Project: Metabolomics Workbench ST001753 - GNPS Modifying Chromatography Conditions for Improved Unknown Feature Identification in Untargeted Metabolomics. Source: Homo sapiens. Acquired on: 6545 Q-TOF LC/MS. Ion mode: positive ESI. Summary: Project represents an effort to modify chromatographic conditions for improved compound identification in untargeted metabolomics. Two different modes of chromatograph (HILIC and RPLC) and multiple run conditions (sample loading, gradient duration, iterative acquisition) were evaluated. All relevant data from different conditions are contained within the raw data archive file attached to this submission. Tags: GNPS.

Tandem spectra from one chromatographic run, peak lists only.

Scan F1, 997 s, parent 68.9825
(41.039 57) | (42.035 100) | (42.148 4) |
(42.449 5) | (55.935 60) | (65.965 17)

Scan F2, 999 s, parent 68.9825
(41.039 100) | (41.158 7) | (62.482 50)

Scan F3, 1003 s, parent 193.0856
(43.018 20) | (55.018 68) | (69.033 23) |
(79.054 33) | (84.961 21) | (91.054 100) |
(105.069 20) | (119.087 48) | (147.045 37) |
(147.080 68) | (149.095 17) | (151.039 27) |
(165.054 52) | (193.083 53)

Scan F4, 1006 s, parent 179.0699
(43.019 41) | (55.053 38) | (67.055 25) |
(77.039 50) | (79.054 64) | (91.054 78) |
(103.052 22) | (104.901 34) | (105.069 100) |
(115.054 28) | (116.975 25) | (119.049 52) |
(130.952 39) | (148.064 42)

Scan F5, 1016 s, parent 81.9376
(40.987 72) | (41.040 26) | (53.038 54) |
(54.042 100)

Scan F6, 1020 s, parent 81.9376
(41.039 71) | (42.042 76) | (53.039 69) |
(79.055 100)

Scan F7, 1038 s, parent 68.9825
(41.042 61) | (41.842 44) | (42.034 100)

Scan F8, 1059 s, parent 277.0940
(114.948 70) | (116.999 100) | (121.102 46) |
(145.020 61) | (175.907 54) | (198.894 71) |
(201.887 79) | (203.859 25) | (204.872 31) |
(231.781 28) | (232.100 27) | (233.181 37) |
(235.069 37) | (277.091 95)

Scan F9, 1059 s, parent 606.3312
(86.096 3) | (110.071 10) | (166.061 25) |
(175.119 4) | (223.155 10) | (234.123 17) |
(251.150 60) | (252.153 7) | (437.228 9) |
(549.787 23) | (550.290 14) | (550.791 3) |
(597.327 2) | (606.330 100)

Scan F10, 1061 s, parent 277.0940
(108.080 72) | (110.069 37) | (112.108 54) |
(139.127 54) | (154.901 36) | (168.993 100) |
(169.042 5) | (191.981 73) | (197.864 36) |
(198.885 41) | (201.864 32) | (205.829 13) |
(212.971 18) | (258.945 63)

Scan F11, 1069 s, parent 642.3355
(145.058 4) | (224.158 2) | (334.270 3) |
(486.222 3) | (585.949 3) | (597.304 4) |
(606.830 2) | (614.340 13) | (615.336 4) |
(616.835 2) | (619.956 3) | (633.334 2) |
(633.684 2) | (642.334 100)

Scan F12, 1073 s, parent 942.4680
(64.978 2) | (293.103 10) | (320.168 3) |
(611.248 12) | (729.257 8) | (805.412 6) |
(811.107 12) | (811.371 7) | (828.644 3) |
(861.493 2) | (876.820 4) | (906.554 4) |
(924.459 2) | (942.466 100)

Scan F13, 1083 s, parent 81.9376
(49.987 100) | (62.964 44) | (80.049 71)

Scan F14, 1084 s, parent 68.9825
(41.039 100) | (41.063 6)

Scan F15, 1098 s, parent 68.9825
(68.952 99) | (68.984 5) | (69.045 100) |
(69.077 2)

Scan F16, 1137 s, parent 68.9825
(40.494 34) | (40.987 14) | (41.039 100) |
(41.064 4) | (42.035 34)

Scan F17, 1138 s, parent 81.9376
(40.987 14) | (53.037 57) | (54.039 33) |
(67.042 100) | (67.069 7) | (67.080 5) |
(80.049 74)

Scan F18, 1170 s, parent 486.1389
(119.045 6) | (126.942 3) | (150.916 16) |
(222.089 5) | (292.096 22) | (310.104 100) |
(311.115 9) | (319.088 5) | (413.836 4) |
(421.790 8) | (426.814 3) | (486.137 60)

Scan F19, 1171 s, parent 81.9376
(41.039 52) | (55.042 86) | (55.065 7) |
(65.940 24) | (67.952 43) | (79.943 100) |
(79.992 4)

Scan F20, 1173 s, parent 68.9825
(41.025 14) | (41.039 84) | (41.060 4) |
(41.134 4) | (42.033 62) | (54.035 100)

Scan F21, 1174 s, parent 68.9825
(41.039 100) | (41.241 4) | (42.034 54) |
(51.942 6)

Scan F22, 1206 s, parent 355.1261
(115.957 42) | (118.924 41) | (189.073 18) |
(197.077 28) | (207.093 18) | (211.055 79) |
(211.077 25) | (284.076 19) | (293.126 19) |
(295.909 23) | (323.096 69) | (337.144 18) |
(342.083 23) | (355.124 100)

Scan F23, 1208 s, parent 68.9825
(42.034 31) | (49.987 55) | (53.938 35) |
(62.483 100)

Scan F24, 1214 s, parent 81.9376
(41.038 84) | (72.936 100)

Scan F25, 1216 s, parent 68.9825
(40.494 100) | (42.034 93)

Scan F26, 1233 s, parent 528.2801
(44.050 5) | (60.045 4) | (86.097 100) |
(87.100 7) | (132.101 30) | (173.129 3) |
(201.122 3) | (245.185 8) | (251.150 6)

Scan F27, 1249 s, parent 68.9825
(40.495 66) | (65.965 100)

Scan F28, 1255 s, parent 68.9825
(41.039 100) | (42.037 6) | (68.979 22)

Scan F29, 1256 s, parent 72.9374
(44.996 4) | (45.034 10) | (55.935 99) |
(72.937 100)

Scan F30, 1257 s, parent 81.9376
(40.989 5) | (41.038 14) | (81.936 100)

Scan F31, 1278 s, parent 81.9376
(41.038 75) | (42.043 98) | (42.066 8) |
(67.041 100)

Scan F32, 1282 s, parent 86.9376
(40.971 85) | (42.966 47) | (56.937 49) |
(56.966 10) | (69.933 96) | (70.943 100)

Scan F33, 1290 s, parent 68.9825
(41.400 15) | (42.033 66) | (65.966 100)

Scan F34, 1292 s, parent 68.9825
(40.988 38) | (42.035 100) | (52.940 31)

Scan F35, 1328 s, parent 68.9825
(42.042 100)

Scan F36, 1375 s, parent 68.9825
(40.018 35) | (40.494 100) | (40.519 3) |
(41.039 47) | (42.034 15) | (52.940 8)

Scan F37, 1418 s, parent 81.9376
(53.939 34) | (55.936 92) | (55.965 4) |
(61.035 13) | (67.041 100)

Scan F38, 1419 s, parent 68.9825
(41.038 68) | (42.035 100) | (52.938 21)

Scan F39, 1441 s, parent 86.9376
(42.967 15) | (44.050 20) | (53.940 7) |
(55.935 9) | (56.942 30) | (69.935 100) |
(70.942 18)

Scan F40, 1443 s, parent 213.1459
(84.939 26) | (105.031 24) | (113.070 37) |
(119.050 24) | (122.973 34) | (128.012 44) |
(139.914 63) | (153.063 22) | (154.093 28) |
(167.852 27) | (170.188 31) | (182.931 25) |
(197.089 23) | (213.145 100)

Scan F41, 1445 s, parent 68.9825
(40.026 30) | (41.040 52) | (42.033 21) |
(52.941 100) | (65.964 81)

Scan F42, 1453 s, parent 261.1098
(51.941 16) | (86.932 23) | (95.050 16) |
(103.052 33) | (109.064 27) | (132.883 15) |
(151.074 27) | (157.961 17) | (186.899 19) |
(202.010 20) | (214.910 15) | (214.930 16) |
(215.823 24) | (261.114 100)

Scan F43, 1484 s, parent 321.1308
(86.095 7) | (107.014 4) | (137.095 5) |
(147.073 2) | (156.923 8) | (157.107 1) |
(167.990 5) | (172.938 2) | (187.881 5) |
(231.835 7) | (245.106 4) | (261.194 12) |
(277.102 2) | (321.129 100)

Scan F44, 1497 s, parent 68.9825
(41.038 5) | (42.034 100) | (49.996 13) |
(52.940 24)

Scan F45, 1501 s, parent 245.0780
(84.960 70) | (128.870 10) | (129.901 22) |
(155.013 20) | (156.885 35) | (156.909 13) |
(156.939 14) | (157.864 27) | (168.867 100) |
(170.865 43) | (171.851 27) | (172.863 12) |
(182.896 18) | (199.872 14)

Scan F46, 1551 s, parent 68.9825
(42.034 100) | (52.940 42) | (52.963 4) |
(68.982 4)

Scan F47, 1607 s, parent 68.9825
(40.494 17) | (41.038 35) | (42.034 100)

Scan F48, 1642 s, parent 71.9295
(42.034 20) | (43.055 32) | (43.953 20) |
(44.050 100) | (44.147 9) | (55.935 74) |
(55.957 65) | (56.050 33) | (57.057 34) |
(71.929 18)

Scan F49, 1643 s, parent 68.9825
(40.494 100) | (40.521 4) | (41.037 44)

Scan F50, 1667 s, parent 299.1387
(122.098 3) | (158.095 3) | (211.123 8) |
(212.130 3) | (224.083 3) | (225.100 13) |
(226.104 3) | (240.125 12) | (254.114 7) |
(254.135 4) | (257.125 4) | (271.143 26) |
(284.113 10) | (299.138 100)

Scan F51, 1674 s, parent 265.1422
(43.018 57) | (79.053 64) | (89.062 36) |
(93.035 46) | (113.870 39) | (131.083 22) |
(158.873 100) | (159.865 25) | (168.860 31) |
(177.862 39) | (201.867 19) | (210.096 21) |
(234.843 46) | (247.115 21)

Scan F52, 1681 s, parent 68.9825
(42.034 100) | (52.940 12)

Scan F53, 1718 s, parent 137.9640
(42.036 12) | (49.948 9) | (52.948 6) |
(55.934 3) | (63.927 7) | (67.053 8) |
(77.034 3) | (81.938 100) | (92.049 13) |
(93.035 6) | (121.027 13) | (132.907 8)

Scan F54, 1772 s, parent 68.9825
(41.039 100) | (65.966 55) | (65.996 3)

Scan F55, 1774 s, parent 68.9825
(41.039 100) | (42.035 64) | (42.056 3)

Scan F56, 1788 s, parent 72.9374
(44.998 3) | (45.034 10) | (45.053 4) |
(55.935 87) | (72.937 100)

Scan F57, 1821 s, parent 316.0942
(43.055 24) | (99.986 15) | (148.038 5) |
(152.029 7) | (154.953 8) | (166.872 12) |
(170.900 12) | (183.080 5) | (208.874 11) |
(225.794 4) | (242.055 14) | (247.063 6) |
(298.259 8) | (316.094 100)

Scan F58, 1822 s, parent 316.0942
(84.958 58) | (88.977 24) | (99.045 43) |
(157.095 23) | (164.074 60) | (181.994 56) |
(185.020 45) | (198.030 100) | (198.848 44) |
(202.998 66) | (235.822 26) | (241.799 37) |
(242.124 37) | (270.808 41)

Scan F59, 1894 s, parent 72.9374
(41.039 3) | (41.101 4) | (44.051 15) |
(45.033 9) | (55.935 85) | (72.937 100)

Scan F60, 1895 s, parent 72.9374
(44.050 4) | (44.997 6) | (45.034 12) |
(55.054 3) | (55.935 65) | (72.937 100)

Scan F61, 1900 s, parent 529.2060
(61.045 2) | (83.912 2) | (199.021 2) |
(200.022 2) | (251.104 2) | (283.200 1) |
(307.165 9) | (315.073 2) | (353.173 25) |
(354.178 3) | (381.067 1) | (483.199 2) |
(524.861 3) | (529.202 100)

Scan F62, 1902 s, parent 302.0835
(66.019 5) | (117.070 8) | (173.004 11) |
(175.020 16) | (213.035 7) | (215.052 100) |
(216.052 6) | (270.134 4)

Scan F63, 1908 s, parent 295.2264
(43.055 100) | (55.055 60) | (57.070 74) |
(71.086 82) | (85.102 81) | (93.071 57) |
(97.102 94) | (107.085 57) | (125.097 52) |
(137.097 68) | (163.112 56) | (165.125 60) |
(277.217 69) | (295.224 66)

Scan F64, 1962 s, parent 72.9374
(44.049 5) | (44.997 4) | (45.034 15) |
(55.935 100) | (72.937 90)

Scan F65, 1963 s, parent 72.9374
(43.018 11) | (45.035 11) | (55.935 89) |
(72.937 100)

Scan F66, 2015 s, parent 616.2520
(242.094 2) | (300.109 2) | (301.120 4) |
(302.121 4) | (498.218 1) | (525.211 2) |
(543.225 5) | (544.221 1) | (556.221 1) |
(569.226 2) | (570.240 2) | (598.240 39) |
(599.247 9) | (616.251 100)

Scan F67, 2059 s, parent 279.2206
(57.070 16) | (67.058 4) | (71.049 4) |
(71.086 5) | (73.040 4) | (79.053 4) |
(83.049 4) | (93.069 4) | (95.084 5) |
(99.043 6) | (125.097 4) | (163.110 15) |
(219.174 100) | (220.177 9)

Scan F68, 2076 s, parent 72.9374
(45.035 12) | (55.055 4) | (55.935 89) |
(57.033 4) | (72.938 100)

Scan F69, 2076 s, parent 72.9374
(42.034 5) | (45.034 19) | (55.935 100) |
(56.050 7) | (72.937 97)

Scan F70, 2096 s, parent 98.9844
(62.963 11) | (80.974 100) | (98.984 11)

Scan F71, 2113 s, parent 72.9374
(43.019 10) | (44.049 3) | (44.998 13) |
(45.035 16) | (45.542 3) | (55.935 63) |
(72.937 100)

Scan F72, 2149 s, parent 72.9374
(41.039 5) | (42.033 4) | (44.049 5) |
(45.034 15) | (55.017 3) | (55.935 58) |
(72.937 100)

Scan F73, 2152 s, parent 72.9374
(41.039 3) | (44.014 2) | (44.999 2) |
(45.034 19) | (45.046 4) | (55.935 55) |
(72.937 100)

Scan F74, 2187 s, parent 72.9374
(43.017 3) | (44.050 8) | (44.996 5) |
(45.033 24) | (45.054 6) | (55.935 100) |
(72.937 99)

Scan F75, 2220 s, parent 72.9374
(41.040 3) | (43.036 2) | (44.013 6) |
(45.035 10) | (55.935 36) | (56.020 1) |
(72.937 100)

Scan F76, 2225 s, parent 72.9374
(41.039 16) | (43.019 14) | (43.035 7) |
(44.050 10) | (45.034 20) | (55.935 90) |
(55.957 7) | (72.937 100)

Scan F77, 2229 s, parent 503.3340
(73.047 10) | (89.058 4) | (129.098 6) |
(223.131 10) | (235.126 4) | (265.141 5) |
(279.032 7) | (314.058 8) | (319.217 9) |
(370.160 17) | (437.277 6) | (485.331 11) |
(486.213 4) | (503.331 100)

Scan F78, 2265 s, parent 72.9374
(41.039 7) | (43.054 6) | (44.050 20) |
(44.998 3) | (45.033 14) | (55.935 85) |
(57.034 3) | (72.937 100)

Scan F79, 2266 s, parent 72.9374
(40.026 4) | (42.034 5) | (44.996 7) |
(45.035 20) | (55.901 5) | (55.935 100) |
(72.937 97)

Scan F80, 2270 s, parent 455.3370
(81.068 100) | (85.102 68) | (111.117 59) |
(113.093 61) | (125.057 64) | (135.116 56) |
(189.158 61) | (203.141 65) | (245.221 70) |
(249.182 59) | (267.194 65) | (289.214 72) |
(383.294 97) | (437.321 74)

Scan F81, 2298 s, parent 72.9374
(42.999 2) | (43.017 3) | (44.050 8) |
(45.016 9) | (45.034 16) | (55.935 52) |
(72.937 100)

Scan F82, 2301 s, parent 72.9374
(41.039 7) | (42.034 7) | (44.050 8) |
(45.016 8) | (45.035 15) | (45.053 5) |
(55.935 69) | (55.958 9) | (72.938 100)

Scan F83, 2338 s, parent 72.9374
(43.000 14) | (43.017 5) | (45.015 3) |
(45.033 26) | (45.283 3) | (55.935 88) |
(56.028 3) | (56.057 10) | (72.937 100)

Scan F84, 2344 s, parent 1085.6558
(86.097 1) | (104.107 21) | (186.195 1) |
(477.179 2) | (483.256 1) | (507.246 3) |
(542.320 17) | (544.326 1) | (566.319 17) |
(567.323 1) | (963.136 1) | (1001.975 2) |
(1041.011 2) | (1085.651 100)

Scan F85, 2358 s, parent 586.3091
(83.083 4) | (100.073 4) | (146.981 14) |
(148.117 4) | (262.080 3) | (313.276 4) |
(376.328 6) | (459.246 29) | (518.320 100) |
(519.321 16)

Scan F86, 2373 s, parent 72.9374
(43.018 6) | (44.050 9) | (44.980 2) |
(45.034 22) | (55.935 53) | (57.934 3) |
(72.938 100)

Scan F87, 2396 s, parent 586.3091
(104.107 38) | (459.246 25) | (518.320 100) |
(519.323 13)

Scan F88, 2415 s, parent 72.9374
(41.039 5) | (43.017 4) | (44.013 7) |
(44.050 6) | (45.034 34) | (55.935 52) |
(56.049 3) | (72.937 100)

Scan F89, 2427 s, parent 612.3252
(104.107 29) | (463.220 6) | (485.263 17) |
(544.336 100) | (545.340 14)

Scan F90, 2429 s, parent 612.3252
(104.107 36) | (463.216 6) | (485.264 18) |
(544.337 100) | (545.340 15)

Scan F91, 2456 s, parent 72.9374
(41.039 12) | (43.018 10) | (44.050 17) |
(45.016 10) | (45.034 9) | (45.053 8) |
(53.938 2) | (55.935 45) | (56.108 2) |
(70.061 4) | (72.937 100)
